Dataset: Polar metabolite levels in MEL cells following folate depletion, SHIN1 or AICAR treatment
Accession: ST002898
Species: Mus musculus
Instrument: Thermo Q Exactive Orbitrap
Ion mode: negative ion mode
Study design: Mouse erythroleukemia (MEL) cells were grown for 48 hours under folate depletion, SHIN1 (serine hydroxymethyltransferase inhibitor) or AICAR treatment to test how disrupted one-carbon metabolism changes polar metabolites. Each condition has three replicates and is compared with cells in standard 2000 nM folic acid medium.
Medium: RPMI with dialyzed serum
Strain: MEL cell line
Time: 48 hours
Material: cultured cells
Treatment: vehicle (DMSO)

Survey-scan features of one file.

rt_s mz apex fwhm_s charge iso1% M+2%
121 584.357 2.8e5 20 1 26 -
121 226.181 2.1e5 19 - - -
121 571.289 1.7e5 17 1 24 -
121 155.108 1.7e5 17 - - -
121 452.278 1.5e5 14 - - -
121 435.251 1.3e5 17 - - -
121 153.092 1.1e5 12 - - -
121 436.283 9.7e4 19 - - -
121 568.362 9.7e4 16 - - -
121 270.207 8.0e4 9 - - -
121 494.253 7.4e4 26 - - -
121 595.289 7.3e4 10 - - -
123 498.289 3.6e5 13 1 32 -
123 263.140 2.6e5 10 - - -
123 409.236 2.0e5 17 - - -
123 433.079 1.2e5 10 - - -
123 197.049 9.6e4 6 - - -
123 268.191 9.6e4 10 - - -
123 481.246 8.7e4 26 - - -
123 201.149 6.8e4 7 - - -
124 255.014 2.2e5 9 - - -
124 554.311 1.7e5 17 1 31 -
124 229.046 1.5e5 7 - - -
124 709.612 9.8e4 33 - - -
124 289.101 9.8e4 7 - - -
124 451.089 9.1e4 12 - - -
126 243.014 9.5e5 7 1 10 -
126 333.091 6.2e5 9 1 14 -
126 192.049 4.8e5 9 - - -
126 281.041 2.8e5 10 - - -
126 313.129 2.2e5 10 - - -
126 542.345 2.2e5 19 1 30 -
126 316.031 2.0e5 9 - - -
126 273.061 1.9e5 9 - - -
126 176.071 1.7e5 10 - - -
126 313.056 1.5e5 10 - - -
126 201.113 1.4e5 16 - - -
126 169.123 1.2e5 13 - - -
126 221.081 1.0e5 10 - - -
126 177.092 9.7e4 10 - - -
126 763.564 9.0e4 53 - - -
126 322.213 7.6e4 12 - - -
126 411.068 7.3e4 9 - - -
127 285.025 8.2e5 10 1 12 -
127 210.040 5.5e5 14 - - -
127 174.040 3.9e5 9 - - -
127 114.019 3.5e5 7 - - -
127 211.024 2.8e5 10 - - -
127 125.012 2.2e5 9 - - -
127 98.996 1.3e5 7 - - -
127 528.293 1.2e5 13 - - -
127 434.095 8.5e4 19 - - -
127 173.118 8.4e4 16 - - -
127 441.262 8.0e4 13 - - -
129 270.061 4.1e5 16 - - -
129 240.160 3.4e5 12 - - -
129 283.191 3.0e5 13 - - -
129 370.108 2.0e5 7 - - -
129 353.210 1.9e5 13 - - -
129 239.092 1.7e5 10 - - -
129 700.531 1.6e5 60 - - -
129 482.253 1.4e5 32 - - -
129 397.236 1.3e5 14 - - -
129 230.067 1.2e5 14 - - -
129 402.068 9.1e4 12 - - -
129 373.041 7.7e4 10 - - -
129 225.008 7.1e4 6 - - -
129 178.067 7.0e4 7 - - -
130 133.014 6.5e5 7 - - -
130 319.118 5.6e5 9 1 17 -
130 227.019 4.1e5 10 - - -
130 151.113 4.0e5 9 - - -
130 238.035 3.8e5 9 - - -
130 465.105 2.9e5 9 - - -
130 195.102 2.7e5 10 - - -
130 141.092 2.5e5 11 - - -
130 423.095 2.1e5 12 - - -
130 309.183 1.9e5 12 - - -
130 229.134 1.8e5 9 - - -
130 239.103 1.6e5 9 - - -
130 305.051 1.5e5 13 - - -
130 314.015 1.4e5 10 - - -
130 157.050 9.6e4 11 - - -
130 391.052 9.3e4 9 - - -
130 276.072 9.2e4 14 - - -
130 258.027 8.6e4 11 - - -
130 145.123 8.2e4 6 - - -
130 246.120 7.5e4 6 - - -
130 464.109 7.1e4 6 - - -
131 225.051 8.1e5 7 - - -
131 515.084 7.5e5 7 1 21 -
131 203.019 5.5e5 13 - - -
131 448.306 4.3e5 10 1 27 -
131 131.035 2.8e5 9 - - -
131 282.073 2.6e5 14 - - -
131 593.062 2.0e5 7 - - -
131 514.088 1.8e5 9 - - -
131 470.254 1.6e5 26 2 42 -
131 347.062 1.2e5 11 - - -
131 314.051 1.0e5 80 - - -
131 185.118 8.7e4 12 - - -
131 481.748 8.2e4 27 - - -
133 228.051 1.0e6 9 1 11 -
133 264.998 7.9e5 9 1 15 -
133 265.157 5.1e5 9 - - -
133 806.594 4.9e5 75 1 49 14
133 249.160 3.9e5 9 - - -
133 187.007 3.2e5 7 - - -
133 481.100 2.4e5 9 - - -
133 166.014 2.2e5 13 - - -
133 275.040 2.0e5 10 - - -
133 113.061 1.8e5 9 - - -
133 331.067 1.8e5 10 - - -
133 328.067 1.6e5 27 - - -
133 266.030 1.2e5 9 - - -
133 233.030 9.9e4 7 - - -
133 198.004 9.4e4 11 - - -
133 296.041 7.7e4 23 - - -
133 235.121 7.1e4 42 - - -
133 400.088 7.1e4 7 - - -
134 181.062 9.9e5 10 1 10 -
134 283.045 7.7e5 7 - - -
134 244.046 7.6e5 9 - - -
134 196.025 6.8e5 13 - - -
134 228.160 6.0e5 6 - - -
134 113.012 5.1e5 9 - - -
134 209.093 3.9e5 7 - - -
134 171.102 2.8e5 13 - - -
134 111.045 2.2e5 7 - - -
134 218.067 2.1e5 7 - - -
134 308.234 2.1e5 9 - - -
134 284.041 1.9e5 11 - - -
134 958.520 1.9e5 14 2 100 -
134 348.057 1.7e5 6 - - -
134 832.610 1.7e5 68 1 48 -
134 330.083 1.6e5 10 - - -
134 225.003 1.5e5 10 - - -
134 404.084 1.5e5 7 - - -
134 243.051 1.4e5 14 - - -
134 362.072 1.4e5 10 - - -
134 224.067 1.4e5 10 - - -
134 149.035 1.3e5 10 - - -
134 607.114 1.3e5 7 - - -
134 301.057 1.2e5 9 - - -
134 330.046 1.1e5 10 - - -
134 251.030 1.1e5 24 - - -
134 386.073 1.1e5 19 - - -
134 213.076 9.7e4 11 - - -
134 312.083 9.3e4 13 - - -
134 483.261 9.1e4 23 - - -
134 213.040 9.0e4 11 - - -
134 136.040 8.5e4 14 - - -
134 482.756 8.4e4 29 - - -
134 701.535 8.1e4 52 - - -
134 457.246 8.1e4 22 - - -
134 471.261 8.0e4 22 - - -
134 363.057 7.5e4 19 - - -
134 312.073 7.3e4 14 - - -
134 125.024 7.3e4 40 - - -
134 318.083 6.8e4 17 - - -
136 219.051 9.3e5 6 - - -
136 159.030 8.8e5 14 - - -
136 453.105 7.2e5 9 1 23 -
136 333.046 6.6e5 10 1 12 -
136 272.077 5.8e5 9 - - -
136 405.084 5.8e5 6 - - -
136 183.030 5.7e5 9 - - -
136 254.697 4.2e5 9 3 28 -
136 483.116 4.2e5 43 1 21 -
136 227.067 3.9e5 11 - - -
136 295.057 3.2e5 7 - - -
136 242.067 2.9e5 6 - - -
136 283.057 2.9e5 17 - - -
136 319.067 2.8e5 7 - - -
136 247.045 2.6e5 6 - - -
136 141.019 2.1e5 10 - - -
136 224.056 2.1e5 11 - - -
136 344.062 2.1e5 13 - - -
136 237.051 2.1e5 7 - - -
136 263.077 2.1e5 7 - - -
136 265.046 2.0e5 14 - - -
136 452.109 1.9e5 6 - - -
136 254.067 1.9e5 11 - - -
136 157.087 1.9e5 7 - - -
136 341.062 1.8e5 11 - - -
136 240.062 1.8e5 6 - - -
136 376.088 1.8e5 9 - - -
136 127.076 1.8e5 6 - - -
136 439.099 1.7e5 6 - - -
136 307.067 1.7e5 11 - - -
136 421.079 1.6e5 9 - - -
136 271.045 1.6e5 11 - - -
136 237.040 1.6e5 7 - - -
136 378.241 1.6e5 10 - - -
136 355.078 1.5e5 14 - - -
136 344.035 1.5e5 7 - - -
136 300.072 1.5e5 9 - - -
136 313.067 1.4e5 14 - - -
136 297.072 1.4e5 16 - - -
136 414.067 1.4e5 30 - - -
